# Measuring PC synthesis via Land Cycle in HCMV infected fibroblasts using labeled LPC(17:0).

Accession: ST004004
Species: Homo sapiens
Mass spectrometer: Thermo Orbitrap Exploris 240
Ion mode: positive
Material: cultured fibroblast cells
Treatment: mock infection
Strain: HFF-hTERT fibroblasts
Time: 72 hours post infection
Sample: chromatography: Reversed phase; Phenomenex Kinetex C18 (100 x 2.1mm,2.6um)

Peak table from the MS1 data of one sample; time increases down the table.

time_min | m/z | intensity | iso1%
18.28 | 210.1205 | 1.3e5 | -
18.29 | 835.2375 | 5.5e4 | -
18.42 | 516.3319 | 1.1e5 | -
18.50 | 469.2196 | 2.0e5 | -
18.50 | 380.3522 | 1.2e5 | -
18.50 | 358.3679 | 1.2e5 | -
18.50 | 904.8323 | 9.1e4 | -
18.50 | 878.8163 | 8.8e4 | -
18.50 | 713.6479 | 8.6e4 | -
18.50 | 720.4100 | 7.3e4 | -
18.50 | 617.4661 | 6.8e4 | -
18.50 | 988.9236 | 5.7e4 | -
18.51 | 532.2749 | 7.6e4 | -
18.55 | 461.3090 | 6.3e4 | -
18.57 | 700.2515 | 6.4e4 | -
18.59 | 904.8296 | 6.2e4 | -
18.61 | 488.3369 | 8.3e4 | -
18.69 | 302.3052 | 6.6e4 | -
18.72 | 878.8162 | 6.3e4 | -
18.85 | 420.3447 | 7.3e4 | -
18.94 | 225.1961 | 7.8e4 | -
18.98 | 675.5077 | 5.7e4 | -
19.07 | 904.8319 | 7.2e4 | -
19.11 | 470.2229 | 6.2e4 | -
19.13 | 550.3526 | 2.2e5 | -
19.13 | 878.8163 | 6.0e4 | -
19.16 | 451.3610 | 8.5e4 | -
19.22 | 611.4133 | 6.0e4 | -
19.28 | 457.1986 | 6.2e4 | -
19.29 | 467.1651 | 1.0e5 | -
19.42 | 258.2701 | 8.0e4 | -
19.43 | 209.1172 | 6.8e5 | -
19.62 | 878.8164 | 6.5e4 | -
19.66 | 209.1172 | 7.1e5 | -
19.68 | 306.2766 | 1.5e5 | -
19.80 | 357.3183 | 9.6e4 | -
19.84 | 335.2791 | 8.0e4 | -
20.09 | 564.4313 | 2.2e5 | -
20.12 | 536.4001 | 1.3e5 | -
20.18 | 401.1845 | 6.1e4 | -
20.23 | 756.6977 | 5.4e4 | -
20.24 | 520.4359 | 1.2e5 | -
20.24 | 286.3015 | 8.5e4 | -
20.24 | 904.8319 | 6.3e4 | -
20.25 | 363.1566 | 1.5e5 | -
20.42 | 762.4568 | 5.5e4 | -
20.54 | 548.3581 | 9.8e4 | 31
20.58 | 878.8162 | 6.6e4 | -
20.60 | 904.8318 | 5.4e4 | -
20.61 | 401.1845 | 5.8e4 | -
20.65 | 878.8170 | 7.0e4 | -
20.65 | 543.4295 | 6.4e4 | -
20.73 | 479.3923 | 1.8e5 | -
20.75 | 529.4140 | 6.2e4 | 43
20.77 | 258.2701 | 7.8e4 | -
20.81 | 904.8315 | 5.4e4 | -
21.09 | 412.1885 | 7.3e4 | -
21.12 | 535.1525 | 6.1e4 | -
21.13 | 904.8322 | 7.8e4 | -
21.14 | 209.1172 | 6.8e5 | -
21.21 | 474.0711 | 1.6e5 | -
21.25 | 648.5251 | 9.5e4 | -
21.31 | 512.3370 | 5.4e4 | -
21.34 | 494.4113 | 1.4e5 | -
21.38 | 442.2951 | 9.9e4 | -
21.45 | 464.3733 | 1.3e5 | -
21.45 | 258.2701 | 8.3e4 | -
21.45 | 506.3474 | 7.5e4 | -
21.58 | 484.2751 | 8.0e4 | -
21.61 | 414.2695 | 2.7e5 | 13
21.64 | 513.8425 | 1.3e5 | -
21.65 | 904.8321 | 7.1e4 | -
21.77 | 535.3968 | 3.7e5 | -
21.79 | 418.2588 | 8.0e5 | 30
21.79 | 786.6001 | 6.5e5 | -
21.79 | 404.2068 | 5.7e5 | 20
21.79 | 338.3417 | 5.6e5 | 20
21.79 | 600.5196 | 4.3e5 | 36
21.79 | 502.3526 | 4.2e5 | -
21.79 | 466.2587 | 4.1e5 | 39
21.79 | 398.3628 | 3.8e5 | 23
21.79 | 528.4107 | 2.8e5 | -
21.79 | 585.4836 | 2.7e5 | 36
21.79 | 422.2173 | 2.6e5 | -
21.79 | 572.4366 | 2.6e5 | 35
21.79 | 542.4261 | 2.5e5 | -
21.79 | 464.2642 | 2.5e5 | 32
21.79 | 586.4523 | 2.5e5 | -
21.79 | 616.4627 | 2.4e5 | -
21.79 | 484.3843 | 2.3e5 | 32
21.79 | 613.5147 | 2.3e5 | -
21.79 | 435.3218 | 2.3e5 | -
21.79 | 440.3582 | 2.1e5 | -
21.79 | 572.4882 | 2.0e5 | 45
21.79 | 251.1641 | 2.0e5 | -
21.79 | 680.4798 | 1.9e5 | 42
21.79 | 498.3999 | 1.9e5 | -
21.79 | 274.2740 | 1.9e5 | -
21.79 | 750.5576 | 1.9e5 | 56
21.79 | 630.4783 | 1.8e5 | -
